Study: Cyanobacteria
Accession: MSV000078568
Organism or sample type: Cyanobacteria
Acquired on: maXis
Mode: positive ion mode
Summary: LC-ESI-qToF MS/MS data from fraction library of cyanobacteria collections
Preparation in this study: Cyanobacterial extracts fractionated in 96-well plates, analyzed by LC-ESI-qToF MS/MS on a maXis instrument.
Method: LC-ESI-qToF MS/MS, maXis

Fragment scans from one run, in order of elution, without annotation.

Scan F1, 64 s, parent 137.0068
strong (>30%): 97.9923 106.9984 116.0039
medium (5-30%): 60.0918 89.9739 99.9870 107.9962 109.0114 110.0029 110.9924 116.9335 116.9642 121.0401 124.9945

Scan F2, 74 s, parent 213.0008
strong (>30%): 137.0004 146.0056
medium (5-30%): 77.9065 97.9925 98.9944 106.9988 107.9923 116.0027 116.9938 132.0151 138.0025 169.0002 176.0069 204.9586

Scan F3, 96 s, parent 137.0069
strong (>30%): 97.9922 106.9981 116.0039
medium (5-30%): 68.9267 107.9976 108.9936 114.9852 116.9076 117.0002 119.0087 119.0869 121.0365 121.0899 134.9444

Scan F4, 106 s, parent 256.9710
strong (>30%): 178.9444
medium (5-30%): 134.9557 135.9609 176.9526 179.9618 180.9432 195.9449 196.9577 206.9637
weak (<5%): 99.9492 162.9491 176.0081 189.1622 220.0371

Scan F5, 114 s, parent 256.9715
strong (>30%): 134.9555 178.9442
medium (5-30%): 49.9610 93.9879 135.9662 136.9519 163.0839 166.9418 178.0764 180.9430 186.0410 196.9544 197.1140 207.1698

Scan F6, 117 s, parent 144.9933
strong (>30%): 97.9929 105.9792 106.9993 114.9843
medium (5-30%): 104.9855 105.0263 105.9544 107.9974 115.9786 116.0035 123.9887 125.0083 134.9178 136.9987

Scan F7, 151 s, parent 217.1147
strong (>30%): 136.9998 146.0048 176.0084
medium (5-30%): 97.9918 106.9967 116.0045 129.0556 137.9932 140.9944 178.0257 178.0655 178.9448 209.9088 215.0871

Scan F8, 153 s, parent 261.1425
strong (>30%): 142.9720 151.9521 181.0846 183.0342 183.0593 185.1216 185.9375 207.0379 217.0886 220.9293 222.0460 228.0802 243.1735 259.1484

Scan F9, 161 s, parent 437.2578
strong (>30%): 126.9512 208.0530 217.0154 251.0703 253.1053 257.0436 257.0819 264.9241 287.9977 320.1162 331.1670 332.0440 375.2148 435.2205

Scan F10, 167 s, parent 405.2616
strong (>30%): 156.0198 156.8887 196.0200 212.0684 223.0973 224.0835 275.7090 301.1552 306.9996 347.0689 356.1374 372.0334 390.1407 403.2227

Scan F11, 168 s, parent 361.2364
strong (>30%): 145.0478 163.1093 174.1830 185.1218 187.0522 189.0446 190.0831 194.9849 195.1199 217.1041 256.1050 315.1294 345.1623 359.0718

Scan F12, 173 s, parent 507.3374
strong (>30%): 138.0956 142.9795 158.1128 177.1057 239.1068 255.2634 279.1657 309.8242 336.1481 438.1170 465.0785 487.2157 505.2625 505.2908

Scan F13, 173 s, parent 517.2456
strong (>30%): 168.0598 242.0112 257.1259 308.0541 323.6732 328.0492 357.1537 358.0823 382.7257 445.6519 453.1197 475.6739 479.7063 506.2354

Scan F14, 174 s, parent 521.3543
strong (>30%): 109.0644 169.1039 283.1273 303.1657 321.0790 360.6745 401.0858 480.7052 502.2179 515.2335 518.6886 519.2119 519.2556 519.3178

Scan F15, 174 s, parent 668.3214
strong (>30%): 560.2937 652.3436 653.3492 654.3142
medium (5-30%): 179.1032 193.1211 244.1341 262.1443 270.1454 306.1249 324.1352 368.2028 647.2916 666.2780

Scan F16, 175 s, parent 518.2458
strong (>30%): 181.1374 214.9945 242.0240 244.0169 257.1227 321.1931 340.2035 375.6551 382.7163 455.1599 498.1729 499.1472 505.7073 509.2269

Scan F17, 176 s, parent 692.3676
strong (>30%): 242.0931 295.1286 325.1356 339.1517 422.1910 472.1857 549.2847 576.2214 609.3007 632.3123 658.3323 672.3242 675.2846 676.2851

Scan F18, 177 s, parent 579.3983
strong (>30%): 135.0277 164.1021 188.1070 199.1085 302.1059 324.1242 339.9755 345.1030 406.9918 413.9070 538.6760 563.1861 577.3536 577.4401

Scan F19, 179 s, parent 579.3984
strong (>30%): 140.1071 154.0029 180.0979 349.1969 354.0935 356.1902 368.0709 383.1851 405.0789 505.1540 558.1719 564.2825 568.7899 577.3471

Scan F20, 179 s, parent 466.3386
strong (>30%): 412.2870 430.2961
medium (5-30%): 143.0805 159.0827 199.1464 229.1608 254.1356 337.2502 413.2843 414.2917 431.2974 448.3088 449.3078 463.2610

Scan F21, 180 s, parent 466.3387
strong (>30%): 412.2839 430.2911
medium (5-30%): 133.0990 201.1584 209.1342 227.1398 227.1799 319.2415 337.2498 413.2864 431.2994 448.3069 450.2560 463.2727

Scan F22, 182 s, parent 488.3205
strong (>30%): 186.9841 226.1279 295.1346 321.1321 334.1693 339.2383 413.2634 414.2670 425.2525 447.0829 469.2337 470.2933 471.3050 479.2318

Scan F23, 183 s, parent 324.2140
strong (>30%): 80.1089 180.0898 186.0886 189.0489 196.0423 216.1338 221.0982 224.1271 226.1817 262.0038 291.0864 291.1917 305.1160 322.0820

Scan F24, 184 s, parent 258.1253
strong (>30%): 134.9516 140.9612 178.9430 179.9661 200.0963 213.1043 214.1254 227.0783 228.0834 229.0986 229.1333 240.1941 241.0982 242.1037

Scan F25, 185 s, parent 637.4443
strong (>30%): 120.0762 195.1099 366.1184 603.3041 616.3004 617.3017 618.2988 619.2949 634.3115 634.3461 634.8776
medium (5-30%): 354.1309 383.1325 635.3953

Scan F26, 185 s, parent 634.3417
strong (>30%): 529.7802 616.2997 617.3063 618.2947
medium (5-30%): 124.0461 155.0766 170.0860 280.1052 376.9054 383.1715 547.1857 625.2607 631.1830 632.3141

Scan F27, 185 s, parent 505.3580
strong (>30%): 134.9768 139.0631 183.1206 196.0563 236.0878 251.1934 260.1034 282.1074 340.1223 462.0897 467.9179 476.1509 485.2271 502.1784

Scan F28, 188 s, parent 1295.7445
strong (>30%): 121.1000 250.0086 301.1241 349.2004 490.2509 653.1608 691.0975 789.2117 867.3013 867.3541 869.8000 916.3796 964.7181 1068.2682

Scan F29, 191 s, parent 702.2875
strong (>30%): 222.0674 420.1692 447.0652 514.2129 525.2139 547.2591 569.1964 630.3013 631.3068 632.2988 666.2716 667.2554 667.2859 668.2773

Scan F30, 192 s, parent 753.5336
strong (>30%): 136.9775 175.0694 240.0925 403.2185 410.1501 549.1992 575.1328 627.7420 665.3544 673.1962 683.2723 736.2170 737.2813 749.3561

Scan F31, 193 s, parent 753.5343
strong (>30%): 157.0658 219.1582 357.1976 526.1758 558.2566 629.7630 694.0836 707.6459 733.2281 735.8604 736.3950 743.3515 746.7958 751.3026

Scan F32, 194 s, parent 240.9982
strong (>30%): 162.9725 239.1212
medium (5-30%): 88.0996 93.0717 163.9764 167.0652 175.0088 181.0661 181.1214 183.0695 190.0639 203.1026 230.0656 239.0758

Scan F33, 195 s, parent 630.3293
strong (>30%): 168.0980 339.1475 352.1749 406.1772 493.7852 535.2255 567.2414 621.2832 621.7831 622.2763 622.7651 627.2618 627.3959 628.2612

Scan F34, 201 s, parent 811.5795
strong (>30%): 176.0051 265.0534 280.1115 294.0512 295.1546 361.0970 440.1303 441.2250 450.0564 487.2716 527.1981 666.7141 801.7963 809.3452

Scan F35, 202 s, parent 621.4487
strong (>30%): 129.0488 139.0816 147.0921 221.0091 254.1225 326.1011 363.1876 364.2125 380.1925 402.2173 405.1863 476.2067 493.1278 496.6965

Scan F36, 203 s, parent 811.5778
strong (>30%): 136.9190 139.0559 203.1416 286.1159 312.0802 323.1893 327.1299 362.1417 438.1536 477.1281 679.9974 681.3112 807.4292 807.5836

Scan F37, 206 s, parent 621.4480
strong (>30%): 101.0585 111.0425 201.1109 205.1523 387.6530 397.0988 401.2142 431.2076 452.1239 478.6773 539.1747 581.2866 606.3386 607.3549

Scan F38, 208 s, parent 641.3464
strong (>30%): 232.1014 270.0964 349.1629 365.1399 369.1479 483.7678 503.2162 507.2180 523.7764 603.7987 611.3242 623.1069 624.2750 626.2757

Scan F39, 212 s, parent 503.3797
strong (>30%): 220.1165 270.1363 309.0365 323.1865 377.2692 422.1025 425.6798 446.0806 448.1301 462.7236 479.7107 484.2696 487.2640 501.3384

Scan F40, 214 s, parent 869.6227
strong (>30%): 164.0742 164.1201 206.1431 224.1394 235.1350 236.0637 246.1909 301.0694 444.2625 510.2965 605.3027 640.8251 654.3478 664.8366

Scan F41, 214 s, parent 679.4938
strong (>30%): 130.0627 148.0863 251.1302 256.1292 265.1385 277.2152 358.0901 402.0568 416.1620 434.1977 499.2919 602.2108 620.7759 654.3326

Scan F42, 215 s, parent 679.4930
strong (>30%): 116.0679 160.0433 162.0538 202.0855 268.9732 306.1848 359.2133 557.7825 568.2427 628.1516 630.2684 641.3391 677.1230 677.4235

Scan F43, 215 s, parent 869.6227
strong (>30%): 197.0947 345.0000 381.2578 392.1181 418.1335 571.2737 622.2446 622.8007 693.0258 728.3223 766.1086 782.6797 788.5706 827.1882

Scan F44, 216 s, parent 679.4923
strong (>30%): 288.1974 289.1036 303.1136 335.2181 355.7585 423.1252 436.7058 522.1480 624.6243 638.2250 649.7073 658.6921 677.2715 677.4448

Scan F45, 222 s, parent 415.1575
strong (>30%): 135.0856 147.0828 184.0673 186.0491 207.0325 247.0596 247.1002 283.0980 297.1555 317.0958 335.6628 358.1161 379.2199 409.1671

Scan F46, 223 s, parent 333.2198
strong (>30%): 224.0938 268.1192 290.1133
medium (5-30%): 208.0878 211.1046 222.0850 223.1035 231.1007 237.0896 238.1107 245.1036 291.1391 331.1879 331.2168

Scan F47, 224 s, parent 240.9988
strong (>30%): 162.9737
medium (5-30%): 164.9671 180.9814 239.1591
weak (<5%): 115.0750 135.1134 140.1402 147.0924 151.1182 177.1238 200.9880 225.1453 232.1231 239.1220

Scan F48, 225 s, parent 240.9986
strong (>30%): 162.9711
medium (5-30%): 79.8738 127.0700 134.1709 141.0154 164.9606 180.9834 182.9776 201.0225 202.0711 210.1019 239.0693 239.1155 239.1572

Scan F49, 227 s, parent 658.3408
strong (>30%): 608.2733 609.2737 640.2977
medium (5-30%): 174.0901 230.1516 256.1339 280.1086 292.1058 345.2174 610.2640 611.2675 624.2581 641.3044 642.2950

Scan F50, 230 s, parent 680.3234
strong (>30%): 437.1910 644.3122 677.4445
medium (5-30%): 123.1169 303.1343 339.1552 491.7023 524.2603 534.7755 599.2114 618.9269 623.2322 667.2262 678.4450

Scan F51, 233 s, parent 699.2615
strong (>30%): 266.0689 461.2856 502.1295 553.1657 563.1921 581.2015 598.1152 598.2029 609.2220 610.2434 653.2117 681.2083 682.2090 696.2680

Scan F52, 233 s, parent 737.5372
strong (>30%): 332.6537 392.8428 397.1544 418.2181 428.1713 476.7938 480.1068 488.3008 570.6780 579.2252 649.2907 680.3878 702.0919 733.2061

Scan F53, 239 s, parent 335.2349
strong (>30%): 268.1185 333.2011
medium (5-30%): 117.0627 179.9627 197.9756 203.1079 257.9769 259.1142 269.1191 275.1310 284.1305 291.1393 295.1415 317.2115

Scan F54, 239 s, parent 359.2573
strong (>30%): 93.0698 171.1129 193.1218 320.1593 357.2056
medium (5-30%): 106.0754 129.0680 131.0450 157.0833 196.0926 283.1046 315.1330 319.1286 357.2691

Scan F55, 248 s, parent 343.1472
strong (>30%): 113.0935 249.2347 259.9392 260.1125 268.1132 274.1048 300.1673 310.1492 310.6646 312.1713 327.1908 332.1343 341.1885 341.2567

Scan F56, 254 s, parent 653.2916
strong (>30%): 242.0235 343.1367 478.1648 479.2009 488.1686 507.1996 523.1969 524.1990 540.2405 552.2384 553.2346 554.2444 579.2212 580.2272

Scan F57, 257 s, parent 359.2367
strong (>30%): 165.0697 167.0857 192.0720 193.1002 194.1060 195.1181 230.0779 321.1461 331.0572 337.0970 343.2253 357.0606 357.1541 357.2022

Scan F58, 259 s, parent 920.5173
strong (>30%): 162.0610 210.0905 226.9815 310.1425 311.0405 565.1665 565.9509 575.1321 595.1156 618.3132 789.9905 790.9703 830.4179 875.3440

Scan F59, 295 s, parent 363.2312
strong (>30%): 105.0650 109.0601 166.0531 167.0651 210.0819 297.3095 311.0967 327.1481 329.1283 334.0507 336.1019 338.1007 361.2312 361.2902

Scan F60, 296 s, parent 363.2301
strong (>30%): 94.0785 123.1110 133.1011 149.1341 151.0825 151.1069 156.9759 158.9756 205.0582 282.9000 290.0482 311.6620 344.1088 361.2284
